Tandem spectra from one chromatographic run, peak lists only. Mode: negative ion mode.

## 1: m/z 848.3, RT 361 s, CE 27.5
(829.6, 42)|(828.6, 95)|(810.8, 21)|(808.7, 23)|(798.5, 434)|(797.7, 424)|(796.7, 58)|(795.6, 31)|(787.9, 23)|(786.7, 430)|(786.0, 80)|(785.0, 87)|(772.6, 51)|(771.5, 166)|(770.7, 64)|(728.6, 124)|(727.5, 999)|(726.8, 187)|(725.6, 84)|(714.7, 45)|(713.7, 52)|(701.4, 265)|(700.6, 573)|(699.7, 356)|(699.0, 112)|(686.8, 39)|(685.9, 33)|(684.6, 34)|(663.7, 38)|(662.7, 71)|(488.2, 25)|(447.2, 58)|(406.5, 43)|(303.3, 25)

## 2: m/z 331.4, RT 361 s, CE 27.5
(331.3, 50)|(314.3, 240)|(313.3, 999)

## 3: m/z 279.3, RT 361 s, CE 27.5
(279.3, 45)|(262.3, 212)|(261.1, 999)|(259.3, 65)|(243.3, 32)

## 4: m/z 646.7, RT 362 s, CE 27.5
(629.7, 66)|(628.7, 217)|(627.6, 301)|(617.7, 377)|(616.7, 804)|(615.9, 281)|(614.7, 378)|(613.6, 56)|(599.7, 62)|(598.7, 147)|(408.4, 52)|(407.3, 59)|(406.4, 218)|(393.5, 50)|(392.5, 239)|(391.5, 366)|(390.4, 999)|(368.4, 28)|(367.4, 129)|(366.4, 229)|(365.4, 540)|(364.5, 359)|(349.5, 30)|(348.5, 28)|(347.5, 123)|(298.3, 26)|(264.3, 36)|(263.3, 190)|(262.6, 27)|(261.2, 92)|(237.3, 56)

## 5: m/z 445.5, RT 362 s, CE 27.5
(428.5, 42)|(427.4, 130)|(416.3, 122)|(415.4, 330)|(331.4, 40)|(314.4, 220)|(313.3, 999)|(295.3, 45)|(191.0, 99)

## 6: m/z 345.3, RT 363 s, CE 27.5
(331.3, 48)|(314.2, 231)|(313.3, 999)

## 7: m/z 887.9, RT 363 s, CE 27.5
(887.7, 66)|(871.6, 23)|(830.7, 31)|(828.8, 23)|(827.6, 70)|(826.5, 101)|(825.5, 183)|(824.6, 556)|(811.6, 40)|(810.8, 100)|(809.6, 61)|(799.7, 20)|(798.7, 28)|(767.6, 52)|(766.6, 387)|(765.5, 549)|(755.9, 23)|(752.6, 75)|(751.6, 102)|(740.7, 459)|(739.5, 316)|(726.6, 999)|(725.7, 586)|(724.7, 134)

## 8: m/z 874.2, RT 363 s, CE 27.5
(812.6, 67)|(811.8, 35)|(810.9, 29)|(797.5, 49)|(796.4, 25)|(754.4, 20)|(753.6, 122)|(752.7, 119)|(751.6, 37)|(742.7, 336)|(741.6, 626)|(727.6, 34)|(726.7, 999)|(725.7, 173)|(724.6, 36)|(712.7, 45)

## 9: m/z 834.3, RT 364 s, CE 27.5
(816.9, 24)|(798.5, 48)|(784.5, 31)|(783.7, 29)|(774.6, 28)|(773.6, 139)|(772.5, 319)|(770.7, 25)|(757.3, 38)|(744.8, 84)|(743.7, 391)|(742.7, 797)|(741.7, 119)|(714.6, 25)|(713.5, 264)|(712.6, 45)|(711.6, 24)|(702.6, 79)|(701.7, 369)|(700.7, 999)|(699.6, 193)|(687.7, 46)|(686.7, 60)|(672.7, 37)|(474.3, 21)|(473.3, 21)|(433.3, 26)

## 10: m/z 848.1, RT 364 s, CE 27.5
(829.8, 176)|(828.7, 321)|(810.6, 109)|(808.6, 109)|(798.6, 818)|(797.7, 999)|(796.6, 335)|(795.6, 198)|(787.6, 57)|(786.7, 320)|(786.0, 228)|(784.8, 163)|(772.7, 55)|(771.7, 103)|(770.6, 55)|(728.6, 52)|(727.6, 334)|(726.5, 121)|(725.5, 165)|(714.8, 90)|(711.5, 86)|(701.5, 76)|(700.6, 831)|(699.5, 683)|(698.4, 148)|(686.6, 62)|(684.7, 221)|(664.8, 68)|(663.7, 152)|(662.6, 298)|(646.8, 59)|(482.5, 143)|(407.4, 67)|(406.4, 236)|(365.5, 55)|(303.3, 90)

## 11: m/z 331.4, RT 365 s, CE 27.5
(331.3, 46)|(314.3, 210)|(313.3, 999)

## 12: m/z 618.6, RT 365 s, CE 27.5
(601.6, 36)|(600.5, 80)|(589.7, 386)|(588.6, 999)|(587.8, 237)|(586.6, 392)|(571.6, 59)|(570.7, 156)|(407.6, 42)|(406.3, 113)|(391.4, 142)|(390.4, 604)|(379.5, 26)|(378.3, 142)|(366.5, 53)|(365.4, 343)|(364.5, 302)|(363.5, 148)|(362.3, 667)|(347.4, 72)|(338.4, 44)|(337.4, 333)|(336.4, 253)|(319.4, 72)|(264.2, 31)|(263.2, 148)|(237.2, 48)|(235.3, 92)|(209.2, 30)

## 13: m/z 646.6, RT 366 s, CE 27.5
(629.6, 113)|(628.6, 212)|(627.5, 424)|(617.7, 381)|(616.7, 760)|(615.8, 332)|(614.7, 286)|(614.1, 128)|(599.7, 76)|(598.7, 120)|(408.5, 46)|(407.4, 75)|(406.4, 240)|(393.5, 88)|(392.4, 261)|(391.4, 359)|(390.4, 999)|(368.5, 22)|(367.4, 182)|(366.4, 271)|(365.4, 569)|(364.4, 355)|(349.3, 47)|(348.5, 46)|(347.4, 103)|(264.3, 41)|(263.2, 163)|(262.5, 28)|(261.3, 47)|(237.2, 62)|(235.2, 32)

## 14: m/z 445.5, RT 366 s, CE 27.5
(428.4, 51)|(427.4, 135)|(416.4, 101)|(415.4, 324)|(331.3, 41)|(314.3, 225)|(313.3, 999)|(295.3, 45)|(191.0, 99)

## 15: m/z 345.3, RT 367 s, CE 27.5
(331.2, 59)|(314.3, 201)|(313.2, 999)

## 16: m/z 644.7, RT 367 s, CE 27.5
(627.5, 999)|(615.6, 277)|(614.7, 718)|(613.9, 202)|(612.6, 286)|(597.7, 41)|(596.6, 116)|(407.6, 48)|(406.4, 171)|(391.5, 241)|(390.4, 898)|(388.4, 74)|(366.5, 91)|(365.4, 518)|(364.4, 326)|(363.3, 55)|(348.4, 33)|(347.4, 132)|(263.3, 23)|(262.2, 31)|(261.2, 209)|(235.3, 46)

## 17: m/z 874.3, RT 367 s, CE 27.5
(812.7, 142)|(811.8, 113)|(810.6, 24)|(797.4, 78)|(796.7, 25)|(754.6, 46)|(753.6, 278)|(752.9, 253)|(751.7, 49)|(742.7, 410)|(741.7, 840)|(727.6, 148)|(726.7, 999)|(725.9, 533)|(724.9, 84)|(712.7, 72)

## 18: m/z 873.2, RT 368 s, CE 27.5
(811.6, 22)|(810.8, 32)|(809.7, 42)|(796.6, 25)|(751.7, 51)|(750.7, 96)|(741.7, 999)|(725.6, 247)|(724.6, 819)

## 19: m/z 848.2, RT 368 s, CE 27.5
(829.6, 81)|(828.6, 151)|(812.6, 46)|(810.6, 68)|(809.1, 51)|(798.6, 333)|(797.6, 399)|(796.7, 92)|(795.8, 97)|(787.7, 47)|(786.7, 175)|(786.1, 122)|(784.5, 74)|(770.5, 31)|(769.4, 30)|(759.7, 29)|(727.7, 161)|(726.9, 189)|(725.7, 146)|(714.7, 73)|(712.5, 32)|(701.7, 57)|(700.6, 999)|(699.6, 430)|(686.5, 36)|(684.7, 133)|(664.8, 31)|(663.6, 32)|(662.5, 235)|(510.3, 30)|(488.3, 57)|(482.3, 112)|(407.4, 81)|(406.3, 134)|(365.3, 43)|(303.2, 79)

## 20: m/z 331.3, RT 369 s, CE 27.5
(331.4, 50)|(314.3, 237)|(313.2, 999)

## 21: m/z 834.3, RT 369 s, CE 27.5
(816.6, 32)|(798.5, 32)|(783.6, 24)|(774.4, 42)|(773.6, 137)|(772.6, 507)|(771.6, 64)|(770.5, 26)|(758.6, 31)|(757.6, 78)|(744.7, 146)|(743.7, 483)|(742.7, 999)|(741.7, 179)|(714.5, 49)|(713.7, 308)|(713.0, 187)|(711.4, 51)|(702.7, 107)|(701.7, 370)|(700.7, 903)|(699.9, 360)|(687.6, 50)|(686.8, 138)|(670.7, 24)|(546.5, 22)|(474.2, 43)|(473.3, 21)|(392.5, 63)|(391.5, 30)

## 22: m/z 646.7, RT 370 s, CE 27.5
(629.6, 110)|(628.6, 310)|(627.5, 494)|(617.7, 313)|(616.7, 999)|(615.7, 339)|(614.7, 367)|(613.7, 85)|(599.8, 58)|(598.7, 110)|(597.5, 27)|(408.4, 48)|(407.5, 63)|(406.4, 225)|(393.5, 71)|(392.5, 248)|(391.5, 366)|(390.4, 965)|(368.5, 35)|(367.5, 170)|(366.4, 276)|(365.4, 615)|(364.4, 367)|(363.6, 42)|(349.3, 31)|(348.4, 36)|(347.4, 111)|(264.2, 27)|(263.3, 182)|(262.3, 37)|(261.3, 80)|(237.3, 50)|(235.1, 31)

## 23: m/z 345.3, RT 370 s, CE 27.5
(331.3, 51)|(314.3, 204)|(313.3, 999)

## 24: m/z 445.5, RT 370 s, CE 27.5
(428.4, 37)|(427.4, 128)|(416.5, 106)|(415.4, 321)|(331.3, 38)|(314.3, 211)|(313.3, 999)|(295.3, 45)|(191.0, 89)

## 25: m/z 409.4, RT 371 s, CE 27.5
(392.3, 83)|(391.3, 266)|(352.1, 41)|(349.4, 33)|(336.3, 214)|(335.3, 999)

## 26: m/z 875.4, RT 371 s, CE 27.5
(812.6, 395)|(812.0, 113)|(798.6, 38)|(797.6, 105)|(796.9, 46)|(754.5, 170)|(753.6, 742)|(752.8, 158)|(743.9, 196)|(742.7, 367)|(741.7, 643)|(739.5, 31)|(727.6, 702)|(726.7, 999)|(713.6, 30)|(712.6, 33)

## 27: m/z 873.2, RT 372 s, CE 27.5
(810.8, 28)|(809.6, 36)|(751.7, 71)|(750.8, 124)|(741.7, 543)|(725.6, 329)|(724.6, 999)

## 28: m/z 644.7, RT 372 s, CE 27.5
(627.6, 962)|(626.4, 74)|(615.6, 354)|(614.6, 788)|(613.8, 207)|(612.6, 303)|(597.6, 69)|(596.6, 146)|(407.5, 72)|(406.4, 188)|(391.3, 285)|(390.4, 999)|(388.4, 60)|(366.4, 152)|(365.4, 568)|(364.4, 413)|(363.5, 54)|(348.4, 29)|(347.3, 130)|(296.3, 23)|(263.2, 20)|(262.2, 24)|(261.2, 231)|(235.3, 67)

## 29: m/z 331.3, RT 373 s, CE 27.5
(331.3, 36)|(314.3, 165)|(313.3, 999)

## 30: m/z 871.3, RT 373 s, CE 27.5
(871.7, 165)|(855.3, 104)|(852.2, 44)|(833.3, 34)|(832.6, 46)|(831.4, 49)|(824.6, 176)|(821.4, 38)|(811.6, 121)|(810.6, 237)|(809.6, 225)|(808.6, 128)|(807.6, 42)|(797.9, 78)|(797.1, 139)|(795.7, 126)|(794.6, 64)|(793.5, 30)|(784.9, 51)|(750.7, 176)|(749.7, 150)|(741.9, 28)|(736.7, 78)|(735.7, 37)|(724.6, 999)|(723.6, 29)|(709.8, 45)|(702.9, 45)|(699.7, 51)|(694.6, 36)|(584.7, 30)|(565.5, 41)|(515.5, 72)|(437.6, 29)|(423.4, 33)|(259.0, 29)

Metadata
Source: Rattus norvegicus
MS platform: Thermo Q Exactive Orbitrap
Method: negative mode, reversed phase C18-PFP
Material: brain tissue
Sample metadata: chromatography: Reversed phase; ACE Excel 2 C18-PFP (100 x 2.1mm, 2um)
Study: Cocaine administration and withdrawal
